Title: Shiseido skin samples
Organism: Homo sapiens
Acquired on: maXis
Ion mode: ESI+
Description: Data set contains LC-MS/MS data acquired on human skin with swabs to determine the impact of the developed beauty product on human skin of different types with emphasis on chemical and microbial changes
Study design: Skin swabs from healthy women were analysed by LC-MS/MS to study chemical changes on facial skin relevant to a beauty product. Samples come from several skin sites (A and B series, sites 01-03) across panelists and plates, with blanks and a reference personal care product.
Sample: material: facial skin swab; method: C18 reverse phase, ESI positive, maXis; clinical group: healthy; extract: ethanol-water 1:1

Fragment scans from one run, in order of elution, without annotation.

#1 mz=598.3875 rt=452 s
ion 311.2943: 0.61; ion 395.2230: 0.23; ion 427.2509: 0.16; ion 448.7824: 0.16; ion 478.2689: 0.14; ion 543.3423: 0.15; ion 552.7512: 0.22; ion 573.3918: 0.25; ion 583.1179: 0.18; ion 598.3802: 1.00

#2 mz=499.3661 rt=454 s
ion 96.0519: 0.10; ion 145.0756: 0.08; ion 153.0897: 0.10; ion 259.0770: 0.07; ion 270.7956: 0.08; ion 275.2354: 0.07; ion 300.8908: 0.09; ion 490.6991: 0.07; ion 492.5664: 0.08; ion 499.3609: 1.00

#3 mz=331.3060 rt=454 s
ion 99.0631: 0.57; ion 202.9578: 0.78; ion 271.1565: 0.74; ion 276.8988: 0.50; ion 286.9330: 0.55; ion 292.2357: 0.45; ion 292.9047: 0.84; ion 301.9097: 0.79; ion 313.2989: 0.59; ion 314.9235: 1.00

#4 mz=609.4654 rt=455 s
ion 283.2673: 1.00; ion 284.2642: 0.17; ion 312.3039: 0.31; ion 338.2480: 0.17; ion 368.2885: 0.17; ion 452.2711: 0.20; ion 588.7631: 0.19; ion 605.8984: 0.17; ion 606.3864: 0.34; ion 607.4093: 0.28

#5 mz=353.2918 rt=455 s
ion 127.0774: 0.34; ion 313.2049: 0.49; ion 331.2134: 1.00; ion 331.2906: 0.38; ion 332.2400: 0.20; ion 333.2625: 0.38; ion 335.2061: 0.25; ion 337.8997: 0.24; ion 349.2252: 0.37; ion 351.2257: 0.20

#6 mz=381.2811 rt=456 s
ion 109.1000: 0.09; ion 244.9061: 0.04; ion 285.0176: 0.08; ion 309.2670: 0.10; ion 332.2173: 0.07; ion 359.3061: 0.15; ion 360.9225: 0.11; ion 363.1840: 0.11; ion 381.2781: 1.00

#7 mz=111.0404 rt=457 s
ion 97.0289: 1.00

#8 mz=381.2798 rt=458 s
ion 101.0583: 0.06; ion 259.0898: 0.09; ion 288.3292: 0.12; ion 309.2890: 0.08; ion 331.2273: 0.09; ion 360.8748: 0.14; ion 361.2074: 0.13; ion 368.8775: 0.06; ion 379.2784: 0.12; ion 381.2766: 1.00

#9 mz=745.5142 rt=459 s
ion 89.0591: 0.03; ion 133.0888: 0.02; ion 165.0898: 0.04; ion 281.1208: 0.03; ion 300.8838: 0.03; ion 429.2847: 0.03; ion 563.7724: 0.03; ion 636.1611: 0.03; ion 728.7039: 0.03; ion 745.5069: 1.00

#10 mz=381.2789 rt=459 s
ion 153.0253: 0.80; ion 165.0467: 1.00; ion 289.0841: 0.50; ion 289.1147: 0.29; ion 321.1412: 0.64; ion 339.2083: 0.71; ion 362.8537: 0.54; ion 379.0973: 0.72; ion 381.2738: 0.65

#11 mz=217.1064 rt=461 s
ion 133.1641: 0.01; ion 158.0706: 0.11; ion 217.1061: 1.00

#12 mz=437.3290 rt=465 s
ion 193.1067: 0.02; ion 222.9309: 0.03; ion 258.8709: 0.02; ion 370.7920: 0.04; ion 406.3722: 0.01; ion 418.2477: 0.01; ion 435.2777: 0.02; ion 437.3244: 1.00

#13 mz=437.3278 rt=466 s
ion 232.9951: 0.03; ion 275.0926: 0.06; ion 327.1983: 0.06; ion 366.6932: 0.02; ion 384.7840: 0.02; ion 389.8974: 0.05; ion 437.3226: 1.00

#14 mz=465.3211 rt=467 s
ion 279.0946: 0.21; ion 343.1685: 0.16; ion 405.2976: 0.20; ion 406.3107: 0.16; ion 407.3252: 0.46; ion 417.3816: 0.21; ion 455.9838: 0.24; ion 463.0033: 0.16; ion 463.3104: 0.28; ion 465.3217: 1.00

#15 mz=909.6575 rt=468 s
ion 306.0973: 0.09; ion 309.1163: 0.10; ion 387.2335: 0.07; ion 494.2105: 0.09; ion 558.7646: 0.08; ion 771.8256: 0.08; ion 863.6062: 0.12; ion 870.6124: 0.06; ion 907.5718: 0.06; ion 909.6488: 1.00

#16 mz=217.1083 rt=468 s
ion 199.9929: 0.15; ion 213.7342: 0.22; ion 217.1050: 1.00

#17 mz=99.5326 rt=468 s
ion 90.5265: 1.00; ion 96.0084: 0.28; ion 97.0291: 0.11; ion 98.0089: 0.36; ion 99.5292: 0.63

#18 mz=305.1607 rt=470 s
ion 171.9592: 0.02; ion 176.8741: 0.02; ion 224.9005: 0.07; ion 303.1277: 0.04; ion 303.3033: 0.11; ion 305.1569: 1.00

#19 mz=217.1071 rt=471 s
ion 156.9599: 1.00; ion 165.5128: 0.18

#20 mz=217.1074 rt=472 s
ion 153.9364: 0.06; ion 200.9237: 0.06; ion 217.1063: 1.00

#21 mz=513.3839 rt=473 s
ion 108.0950: 0.11; ion 175.0737: 0.11; ion 209.0232: 0.10; ion 252.0263: 0.07; ion 371.2613: 0.09; ion 510.3346: 0.10; ion 511.1959: 0.08; ion 511.2705: 0.08; ion 511.3568: 0.11; ion 513.3792: 1.00

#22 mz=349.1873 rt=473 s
ion 289.9130: 0.10; ion 296.2039: 0.12; ion 300.8876: 0.17; ion 313.2927: 0.13; ion 314.8988: 0.13; ion 332.3023: 0.15; ion 332.8549: 0.15; ion 332.9851: 0.13; ion 347.1753: 0.11; ion 349.1850: 1.00

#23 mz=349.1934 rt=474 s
ion 164.9688: 0.11; ion 222.0879: 0.81; ion 231.1807: 1.00; ion 293.1660: 0.56; ion 331.3026: 0.87; ion 347.3501: 0.75

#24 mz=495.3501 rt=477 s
ion 115.1152: 0.13; ion 119.0873: 0.10; ion 125.0994: 0.10; ion 266.9973: 0.10; ion 371.2665: 0.09; ion 398.8403: 0.08; ion 458.8244: 0.16; ion 476.2782: 0.09; ion 479.8069: 0.11; ion 495.3437: 1.00

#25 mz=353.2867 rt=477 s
ion 187.1488: 0.18; ion 191.1484: 0.33; ion 222.9063: 0.27; ion 272.8824: 0.13; ion 323.8521: 0.13; ion 330.9098: 0.22; ion 331.2121: 0.22; ion 331.2999: 1.00; ion 335.2232: 0.28

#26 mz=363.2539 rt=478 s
ion 185.8830: 0.86; ion 226.9540: 0.77; ion 241.0303: 0.14; ion 248.9228: 1.00; ion 263.0805: 0.58; ion 315.0780: 0.64; ion 319.2642: 1.00

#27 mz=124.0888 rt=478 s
ion 123.0931: 0.42; ion 123.9673: 0.05; ion 124.0402: 0.07; ion 124.0885: 1.00

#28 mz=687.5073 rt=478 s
ion 173.1343: 0.05; ion 403.2005: 0.04; ion 438.0150: 0.05; ion 584.6486: 0.04; ion 597.7953: 0.05; ion 633.4158: 0.04; ion 670.6982: 0.06; ion 685.4206: 0.07; ion 685.4638: 0.12; ion 687.5053: 1.00

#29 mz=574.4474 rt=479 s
ion 155.0201: 0.16; ion 173.1238: 0.17; ion 177.1258: 0.19; ion 187.1524: 0.18; ion 258.1794: 0.42; ion 394.4683: 0.16; ion 403.3288: 0.17; ion 558.7685: 0.26; ion 571.4198: 0.49; ion 574.4422: 1.00

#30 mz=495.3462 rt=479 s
ion 184.8897: 0.11; ion 249.0941: 0.11; ion 319.9141: 0.13; ion 323.2575: 0.14; ion 366.8224: 0.10; ion 421.8460: 0.17; ion 492.3628: 0.12; ion 493.3180: 0.14; ion 493.3477: 0.12; ion 495.3510: 1.00

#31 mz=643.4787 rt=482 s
ion 81.0328: 0.36; ion 89.0573: 0.35; ion 107.0847: 0.24; ion 159.1014: 0.23; ion 175.1385: 0.30; ion 204.1710: 0.22; ion 311.2981: 0.26; ion 450.8088: 0.28; ion 641.4349: 0.42; ion 643.4801: 1.00

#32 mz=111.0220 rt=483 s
ion 74.9327: 0.34; ion 79.0216: 1.00; ion 93.0452: 0.83; ion 93.9188: 0.18; ion 99.9849: 0.27; ion 100.0124: 0.77; ion 100.1261: 0.10; ion 101.0107: 0.74

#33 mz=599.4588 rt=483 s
ion 148.1228: 0.71; ion 157.0016: 0.53; ion 179.0920: 0.46; ion 273.1199: 0.53; ion 301.0622: 0.47; ion 307.1681: 0.65; ion 532.7847: 0.49; ion 584.6643: 0.64; ion 597.3719: 0.58; ion 597.4404: 1.00

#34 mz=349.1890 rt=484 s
ion 245.2281: 0.14; ion 267.1543: 0.12; ion 320.9063: 0.15; ion 331.3026: 0.16; ion 332.3023: 0.20; ion 347.1956: 0.17; ion 349.1893: 1.00

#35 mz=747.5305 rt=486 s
ion 311.3014: 0.12; ion 393.2399: 0.14; ion 494.9597: 0.12; ion 554.6893: 0.16; ion 594.3064: 0.12; ion 681.6609: 0.13; ion 720.0087: 0.15; ion 744.5236: 0.12; ion 745.5322: 0.24; ion 747.5243: 1.00

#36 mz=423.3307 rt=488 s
ion 82.9442: 0.10; ion 240.9108: 0.07; ion 253.0749: 0.07; ion 280.9107: 0.08; ion 311.8039: 0.11; ion 338.8720: 0.12; ion 342.8394: 0.13; ion 360.8500: 0.07; ion 395.2506: 0.13; ion 423.3257: 1.00

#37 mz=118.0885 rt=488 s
ion 87.2310: 0.06; ion 118.0868: 1.00

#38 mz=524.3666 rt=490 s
ion 115.1189: 0.24; ion 173.1534: 0.11; ion 278.9598: 0.11; ion 311.2898: 0.39; ion 344.1649: 0.08; ion 421.8167: 0.09; ion 441.3584: 0.10; ion 441.7926: 0.07; ion 522.3794: 0.17; ion 524.3604: 1.00

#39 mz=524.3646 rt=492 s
ion 173.1602: 0.25; ion 188.9146: 0.54; ion 311.2918: 0.42; ion 382.8380: 0.24; ion 385.2580: 0.25; ion 389.2530: 0.32; ion 447.2913: 0.36; ion 452.8143: 0.24; ion 460.8029: 0.32; ion 524.3579: 1.00

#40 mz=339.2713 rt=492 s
ion 240.1302: 0.18; ion 241.1148: 0.04; ion 242.0492: 0.11; ion 275.3347: 0.04; ion 318.0079: 0.17; ion 337.1134: 0.29; ion 339.2683: 1.00

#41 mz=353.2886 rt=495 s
ion 101.0847: 0.28; ion 218.9863: 0.36; ion 253.1339: 0.44; ion 280.9252: 0.23; ion 296.9146: 0.35; ion 302.8395: 0.26; ion 331.2982: 1.00; ion 332.3109: 0.24; ion 336.8665: 0.35

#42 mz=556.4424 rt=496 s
ion 184.8943: 0.17; ion 278.2097: 0.24; ion 308.2227: 0.33; ion 309.2214: 0.16; ion 334.2705: 0.17; ion 338.2329: 0.19; ion 553.3923: 0.52; ion 553.8911: 0.31; ion 554.3730: 0.76; ion 556.4402: 1.00

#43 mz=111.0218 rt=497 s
ion 88.0076: 1.00; ion 88.0219: 0.94

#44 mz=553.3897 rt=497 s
ion 95.0858: 0.65; ion 115.1164: 0.48; ion 123.0824: 0.39; ion 308.2259: 1.00; ion 374.9914: 0.33; ion 398.8422: 0.37; ion 520.7490: 0.34; ion 537.9984: 0.62; ion 538.9908: 0.43; ion 551.6684: 0.33

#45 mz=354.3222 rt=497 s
ion 131.0914: 0.54; ion 163.1373: 0.41; ion 184.8977: 0.45; ion 206.0862: 0.33; ion 274.9264: 0.49; ion 331.2999: 1.00; ion 333.2994: 0.64; ion 334.9102: 0.32; ion 338.8633: 0.30

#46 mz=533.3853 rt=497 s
ion 113.1348: 0.29; ion 401.8506: 0.19; ion 421.8041: 0.22; ion 485.3468: 0.28; ion 498.5837: 0.24; ion 507.9936: 0.33; ion 509.7513: 0.19; ion 526.7908: 0.19; ion 531.3777: 0.27; ion 533.3795: 1.00

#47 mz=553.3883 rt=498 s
ion 107.0916: 0.62; ion 115.1107: 1.00; ion 117.0898: 0.68; ion 174.1550: 0.57; ion 231.2001: 0.90; ion 282.9194: 0.52; ion 308.2224: 0.73; ion 332.2133: 0.57; ion 458.8057: 0.57; ion 550.9342: 0.53

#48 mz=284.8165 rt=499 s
ion 197.9712: 0.96; ion 200.9249: 0.59; ion 210.8860: 0.72; ion 218.9414: 0.67; ion 237.9981: 0.80; ion 240.2305: 0.22; ion 244.1832: 1.00; ion 279.9104: 0.89

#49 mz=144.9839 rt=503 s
ion 121.9664: 1.00; ion 144.9843: 0.61

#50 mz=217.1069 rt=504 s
ion 80.9493: 0.02; ion 109.0782: 0.07; ion 160.0878: 0.02; ion 200.9189: 0.06; ion 217.1067: 1.00

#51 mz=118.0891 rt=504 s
ion 118.0869: 1.00

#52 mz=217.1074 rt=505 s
ion 216.1017: 0.17; ion 216.1235: 0.22; ion 217.0629: 0.31; ion 217.1073: 1.00; ion 217.1673: 0.11

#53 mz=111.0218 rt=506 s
ion 76.0941: 0.43; ion 98.9607: 1.00

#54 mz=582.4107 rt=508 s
ion 163.9070: 0.05; ion 173.1532: 0.04; ion 214.1519: 0.04; ion 243.1719: 0.04; ion 245.1640: 0.04; ion 422.8250: 0.04; ion 429.2625: 0.04; ion 505.3315: 0.04; ion 563.7265: 0.04; ion 582.4026: 1.00

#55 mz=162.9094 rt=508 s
ion 147.1077: 1.00; ion 162.9067: 0.72

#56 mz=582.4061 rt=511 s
ion 117.0966: 0.02; ion 173.1520: 0.05; ion 214.1600: 0.02; ion 231.1957: 0.02; ion 272.1956: 0.02; ion 460.8166: 0.02; ion 572.4117: 0.02; ion 579.9352: 0.05; ion 580.4183: 0.02; ion 582.4037: 1.00

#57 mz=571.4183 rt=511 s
ion 101.0974: 0.59; ion 115.1113: 0.79; ion 117.0896: 0.56; ion 173.1543: 1.00; ion 174.1580: 0.25; ion 185.1329: 0.28; ion 367.2774: 0.26; ion 416.3273: 0.25; ion 429.2862: 0.46; ion 527.9988: 0.32

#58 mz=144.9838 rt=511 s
ion 103.9544: 0.17; ion 121.9677: 1.00; ion 144.9807: 0.58

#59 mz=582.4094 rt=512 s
ion 81.0284: 0.03; ion 116.1179: 0.03; ion 117.0918: 0.03; ion 173.1513: 0.03; ion 173.1717: 0.03; ion 174.1649: 0.03; ion 272.2010: 0.05; ion 571.9366: 0.03; ion 579.9280: 0.04; ion 582.4041: 1.00

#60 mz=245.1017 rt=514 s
ion 124.0933: 1.00; ion 227.9697: 0.89

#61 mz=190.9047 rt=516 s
ion 108.0824: 1.00

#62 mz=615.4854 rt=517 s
ion 201.1299: 0.35; ion 282.8224: 0.27; ion 330.1856: 0.25; ion 550.7712: 0.27; ion 611.4136: 0.28; ion 611.9311: 1.00; ion 612.4165: 0.64; ion 612.9288: 0.26; ion 613.4390: 0.24; ion 615.4803: 0.81

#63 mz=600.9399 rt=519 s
ion 115.1123: 1.00; ion 117.0916: 0.85; ion 173.1553: 0.78; ion 175.1323: 0.69; ion 185.1322: 0.56; ion 194.1535: 0.62; ion 231.1908: 0.50; ion 359.7721: 0.48; ion 371.2411: 0.55; ion 487.3137: 0.46

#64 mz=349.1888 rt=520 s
ion 312.8863: 0.03; ion 330.0329: 0.11; ion 347.2100: 0.23; ion 349.1864: 1.00

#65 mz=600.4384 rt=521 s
ion 115.1126: 0.73; ion 173.1546: 1.00; ion 175.1346: 0.47; ion 272.2056: 0.29; ion 290.2366: 0.23; ion 291.2126: 0.30; ion 307.2426: 0.50; ion 344.7854: 0.26; ion 465.3514: 0.30; ion 598.3728: 0.26

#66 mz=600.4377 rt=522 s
ion 99.0991: 0.24; ion 101.0964: 0.26; ion 115.1133: 0.55; ion 140.0699: 0.24; ion 173.1539: 1.00; ion 175.1389: 0.27; ion 231.1976: 0.42; ion 273.2057: 0.25; ion 367.2687: 0.24; ion 486.7377: 0.22

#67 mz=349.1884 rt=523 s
ion 176.9806: 1.00; ion 178.8849: 0.46; ion 182.8980: 0.44; ion 191.0080: 0.90; ion 233.0829: 0.76; ion 254.1171: 0.67; ion 280.9585: 0.66; ion 282.9727: 0.72; ion 302.8831: 0.38; ion 347.1710: 0.80

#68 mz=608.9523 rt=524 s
ion 232.1993: 0.60; ion 272.2003: 1.00; ion 324.8055: 0.87; ion 389.2538: 0.72; ion 505.7575: 0.69; ion 553.4333: 0.72; ion 560.7417: 0.92; ion 561.4152: 0.81; ion 599.3935: 0.65; ion 601.9250: 0.63

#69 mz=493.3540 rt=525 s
ion 222.9111: 0.11; ion 308.9031: 0.14; ion 327.2633: 0.16; ion 328.2545: 0.13; ion 342.8367: 0.23; ion 349.2310: 0.15; ion 368.9918: 0.12; ion 417.8556: 0.12; ion 420.8504: 0.11; ion 493.3595: 1.00

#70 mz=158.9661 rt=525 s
ion 90.9788: 1.00

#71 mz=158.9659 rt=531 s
ion 90.9776: 1.00

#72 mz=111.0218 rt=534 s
ion 110.0716: 1.00; ion 110.1359: 0.03; ion 111.0652: 0.23; ion 111.0928: 0.29

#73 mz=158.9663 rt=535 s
ion 90.9768: 1.00; ion 158.9650: 0.13

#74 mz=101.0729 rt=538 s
ion 100.0744: 0.26; ion 101.0706: 1.00

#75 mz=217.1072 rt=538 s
ion 136.0861: 1.00

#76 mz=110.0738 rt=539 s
ion 109.0762: 1.00; ion 110.0721: 0.95

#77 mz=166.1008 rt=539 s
ion 165.0914: 0.29; ion 165.1122: 0.57; ion 166.0956: 1.00

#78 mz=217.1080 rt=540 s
ion 188.1407: 1.00; ion 200.5972: 0.23; ion 200.9232: 0.75

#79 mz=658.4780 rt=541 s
ion 115.1131: 1.00; ion 116.1167: 0.33; ion 173.1542: 0.70; ion 185.1318: 0.33; ion 205.1503: 0.22; ion 217.1772: 0.27; ion 233.1772: 0.34; ion 347.2766: 0.24; ion 387.2728: 0.27; ion 427.3061: 0.21

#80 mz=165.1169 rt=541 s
ion 80.9459: 1.00; ion 110.0883: 0.69; ion 124.0843: 0.99

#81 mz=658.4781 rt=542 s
ion 101.0966: 0.39; ion 115.1165: 0.32; ion 117.0910: 0.36; ion 173.1539: 1.00; ion 175.1351: 0.28; ion 233.1726: 0.27; ion 282.9248: 0.26; ion 369.2604: 0.33; ion 445.3148: 0.24; ion 543.3864: 0.41

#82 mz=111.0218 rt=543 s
ion 110.0746: 1.00; ion 110.0920: 0.35; ion 111.0688: 0.95; ion 111.0929: 0.19

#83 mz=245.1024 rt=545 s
ion 124.0892: 0.37; ion 151.0667: 0.31; ion 172.8278: 0.21; ion 210.1178: 0.10; ion 245.1026: 1.00

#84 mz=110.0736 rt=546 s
ion 106.3977: 0.08; ion 110.0727: 1.00

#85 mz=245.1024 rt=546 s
ion 124.0864: 0.30; ion 132.0830: 0.12; ion 157.0308: 0.21; ion 226.9499: 0.19; ion 245.1052: 1.00

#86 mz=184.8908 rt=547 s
ion 167.0884: 1.00

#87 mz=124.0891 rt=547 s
ion 123.0926: 0.13; ion 123.9616: 0.02; ion 124.0325: 0.02; ion 124.0872: 1.00; ion 124.1419: 0.01

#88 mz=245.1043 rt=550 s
ion 179.9732: 0.19; ion 202.1471: 0.25; ion 204.0192: 0.23; ion 220.0972: 0.44; ion 245.1028: 1.00

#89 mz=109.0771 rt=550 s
ion 109.0805: 1.00

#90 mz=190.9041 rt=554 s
ion 108.9064: 0.94; ion 173.1073: 1.00

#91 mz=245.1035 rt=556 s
ion 90.9737: 1.00; ion 124.0889: 0.92; ion 213.1153: 0.43

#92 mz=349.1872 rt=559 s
ion 166.9321: 0.20; ion 302.8918: 1.00

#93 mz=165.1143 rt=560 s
ion 124.0844: 0.20; ion 140.9427: 0.07; ion 148.0842: 0.50; ion 165.1113: 1.00

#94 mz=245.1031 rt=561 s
ion 124.0983: 1.00

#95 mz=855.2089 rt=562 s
ion 158.9659: 0.11; ion 160.0474: 0.15; ion 278.9080: 0.10; ion 356.0543: 0.10; ion 358.0919: 0.10; ion 494.3435: 0.14; ion 551.0125: 0.11; ion 762.6709: 0.11; ion 769.1759: 0.10; ion 855.2062: 1.00

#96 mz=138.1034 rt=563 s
ion 97.0740: 0.35; ion 121.0640: 0.38; ion 138.1052: 1.00

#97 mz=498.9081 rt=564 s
ion 90.9784: 0.32; ion 138.9809: 0.30; ion 158.9651: 0.21; ion 216.9171: 0.21; ion 226.9482: 0.37; ion 294.9434: 0.41; ion 300.8826: 1.00; ion 390.8616: 0.24; ion 436.8595: 0.44; ion 497.3688: 0.37

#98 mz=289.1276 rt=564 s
ion 157.0780: 0.83; ion 240.9180: 1.00

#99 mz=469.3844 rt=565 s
ion 140.9743: 0.47; ion 204.9705: 0.44; ion 241.9073: 0.29; ion 280.9081: 0.28; ion 287.1684: 0.72; ion 411.0189: 0.33; ion 422.7957: 1.00; ion 467.3576: 0.27; ion 467.4142: 0.31; ion 469.3861: 0.63

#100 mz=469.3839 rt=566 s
ion 98.9190: 0.98; ion 287.1639: 0.64; ion 338.9047: 0.34; ion 344.8212: 0.91; ion 352.8021: 1.00; ion 402.9685: 0.58; ion 422.7893: 0.61; ion 424.7827: 0.72; ion 425.7617: 0.30
